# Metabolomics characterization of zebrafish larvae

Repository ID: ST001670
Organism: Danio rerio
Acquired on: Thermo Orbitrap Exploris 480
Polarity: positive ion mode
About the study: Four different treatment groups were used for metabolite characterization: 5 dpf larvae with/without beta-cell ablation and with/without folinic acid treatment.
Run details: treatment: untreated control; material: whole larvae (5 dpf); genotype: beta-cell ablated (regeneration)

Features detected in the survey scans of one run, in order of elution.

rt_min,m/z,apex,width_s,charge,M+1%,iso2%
10.05,114.066,5.9e5,29,-,-,-
10.08,118.086,3.8e5,9,-,-,-
10.19,87.092,2.4e5,57,-,-,-
10.19,119.082,1.1e5,40,-,-,-
10.19,128.118,8.1e4,40,-,-,-
10.20,118.086,3.8e5,5,-,-,-
10.25,170.146,2.0e5,11,-,-,-
10.28,103.087,2.4e5,57,1,6,-
10.31,85.076,6.9e5,61,-,-,-
10.31,101.071,1.9e5,59,1,5,-
10.33,179.128,4.8e5,12,2,19,-
10.34,114.066,6.3e5,23,-,-,-
10.42,77.091,4.2e5,26,-,-,-
10.44,220.647,1.4e5,11,2,21,-
10.58,81.045,4.4e5,22,-,-,-
10.60,89.107,7.7e5,20,-,-,-
10.62,369.250,4.6e5,6,1,20,-
10.62,227.655,1.1e5,11,2,17,-
10.62,99.092,1.1e5,13,-,-,-
10.62,94.111,1.1e5,75,-,-,-
10.62,279.686,9.9e4,6,2,29,-
10.63,133.097,8.0e5,12,1,5,-
10.63,81.045,5.3e5,3,-,-,-
10.63,154.124,4.7e5,8,-,-,-
10.63,137.103,4.5e5,9,-,-,-
10.63,84.081,3.5e5,7,1,5,-
10.63,102.091,3.4e5,13,1,6,-
10.63,116.071,2.9e5,14,1,6,-
10.63,161.128,2.7e5,13,1,7,-
10.63,399.145,2.4e5,13,1,22,-
10.63,108.105,1.5e5,12,-,-,-
10.63,169.094,1.0e5,7,-,-,-
10.63,154.130,8.3e4,10,-,-,-
10.64,191.077,1.3e5,8,-,-,-
10.64,252.144,8.9e4,145,-,-,-
10.64,115.087,8.5e4,18,-,-,-
10.65,90.095,1.7e5,13,-,-,-
10.65,190.013,1.1e5,8,-,-,-
10.66,132.102,1.1e5,207,-,-,-
10.66,76.088,9.1e4,77,-,-,-
10.67,175.144,1.0e5,13,-,-,-
10.67,100.076,7.7e4,78,-,-,-
10.69,104.107,1.5e5,108,-,-,-
10.70,190.144,7.7e4,46,-,-,-
10.71,272.018,6.2e5,25,-,-,-
10.71,81.045,6.0e5,5,-,-,-
10.71,204.134,2.4e5,54,-,-,-
10.71,274.013,2.2e5,26,1,12,-
10.71,186.058,1.2e5,57,-,-,-
10.73,114.066,5.0e5,3,-,-,-
10.76,189.135,8.0e5,8,1,9,-
10.76,508.003,1.5e5,47,-,-,-
10.76,325.161,9.2e4,13,-,-,-
10.77,130.098,4.3e5,15,-,-,-
10.77,182.173,3.3e5,32,-,-,-
10.77,198.190,3.0e5,36,-,-,-
10.77,184.124,1.8e5,13,-,-,-
10.77,197.101,1.2e5,11,-,-,-
10.77,176.116,1.2e5,13,-,-,-
10.77,127.098,1.2e5,12,-,-,-
10.81,82.053,1.5e5,17,-,-,-
10.81,172.153,1.4e5,96,-,-,-
10.83,81.045,6.7e5,7,-,-,-
10.83,199.200,2.0e5,38,-,-,-
10.85,146.980,1.3e5,106,-,-,-
10.86,100.112,2.2e5,80,-,-,-
10.86,181.170,8.2e4,40,-,-,-
10.86,188.187,7.8e4,32,-,-,-
10.90,81.045,6.4e5,4,-,-,-
10.91,114.066,5.0e5,6,-,-,-
10.95,144.982,2.5e5,104,1,5,-
10.95,100.112,2.2e5,6,-,-,-
10.97,252.109,1.9e5,101,-,-,-
10.97,97.040,1.0e5,222,-,-,-
10.99,89.107,7.8e5,22,-,-,-
10.99,81.045,6.4e5,6,-,-,-
10.99,114.066,4.8e5,4,-,-,-
11.06,74.096,2.7e5,82,-,-,-
11.06,155.154,1.2e5,148,1,13,-
11.07,81.045,6.8e5,6,-,-,-
11.07,82.053,1.6e5,20,-,-,-
11.16,81.045,6.3e5,7,-,-,-
11.22,169.170,1.5e5,17,-,-,-
11.24,100.112,2.2e5,26,-,-,-
11.32,255.098,9.4e4,145,-,-,-
11.33,81.045,6.7e5,22,-,-,-
11.34,82.053,1.5e5,58,1,6,-
11.34,80.037,1.0e5,102,-,-,-
11.40,114.066,4.6e5,18,-,-,-
11.50,100.112,2.3e5,96,-,-,-
11.65,246.206,4.9e5,105,-,-,-
11.66,152.118,1.9e5,18,1,9,-
11.71,114.066,4.7e5,36,-,-,-
11.79,136.062,3.2e5,108,-,-,-
11.94,81.045,6.2e5,36,-,-,-
11.97,74.096,2.5e5,64,-,-,-
12.14,178.123,1.1e5,81,1,15,-
12.15,170.129,1.0e5,110,-,-,-
12.16,146.165,2.1e5,35,1,9,-
12.18,264.217,9.5e4,115,-,-,-
12.20,77.091,6.1e5,26,-,-,-
12.20,89.107,5.0e5,30,-,-,-
12.24,194.118,2.8e5,145,-,-,-
12.24,176.139,2.3e5,96,-,-,-
12.43,114.066,4.2e5,31,-,-,-
12.45,199.039,1.4e5,56,-,-,-
12.46,181.029,6.9e5,61,-,-,-
12.49,195.977,9.6e4,47,-,-,-
12.61,156.042,1.2e5,148,-,-,-
12.62,186.995,1.8e5,142,-,-,-
12.62,202.969,1.2e5,76,-,-,-
12.65,140.002,4.8e5,56,-,-,-
12.69,268.999,2.3e5,73,-,-,-
12.69,300.946,8.4e4,65,-,-,-
12.72,158.012,3.3e5,53,-,-,-
12.72,84.044,7.9e4,38,-,-,-
12.75,200.023,2.1e5,43,-,-,-
12.78,284.972,1.8e5,50,-,-,-
12.80,203.086,3.0e5,143,-,-,-
12.86,135.102,1.4e5,53,-,-,-
12.87,163.133,1.5e5,87,-,-,-
12.88,182.066,1.1e5,41,-,-,-
12.89,167.048,4.6e5,38,-,-,-
12.89,124.024,2.9e5,37,1,5,15
12.89,225.072,1.3e5,33,-,-,-
12.89,144.032,9.3e4,33,-,-,-
12.89,186.043,8.0e4,26,-,-,-
12.91,202.056,1.6e5,29,1,12,-
12.91,151.096,1.1e5,140,-,-,-
12.93,183.061,7.6e5,47,1,11,16
12.93,142.035,6.7e5,32,1,11,-
12.93,184.045,5.5e5,29,1,12,-
12.93,170.081,2.8e5,41,-,-,-
12.93,160.045,1.7e5,35,-,-,-
12.93,199.001,1.2e5,56,-,-,-
12.94,252.109,2.0e5,20,-,-,-
12.94,268.104,1.9e5,27,-,-,-
12.94,112.051,1.4e5,41,-,-,-
12.94,114.091,1.3e5,67,-,-,-
12.94,201.072,9.4e4,43,-,-,-
12.96,195.123,1.3e5,145,-,-,-
12.97,179.035,1.1e5,57,-,-,-
12.98,152.057,2.7e5,27,1,5,-
13.89,124.087,2.0e5,3,-,-,-
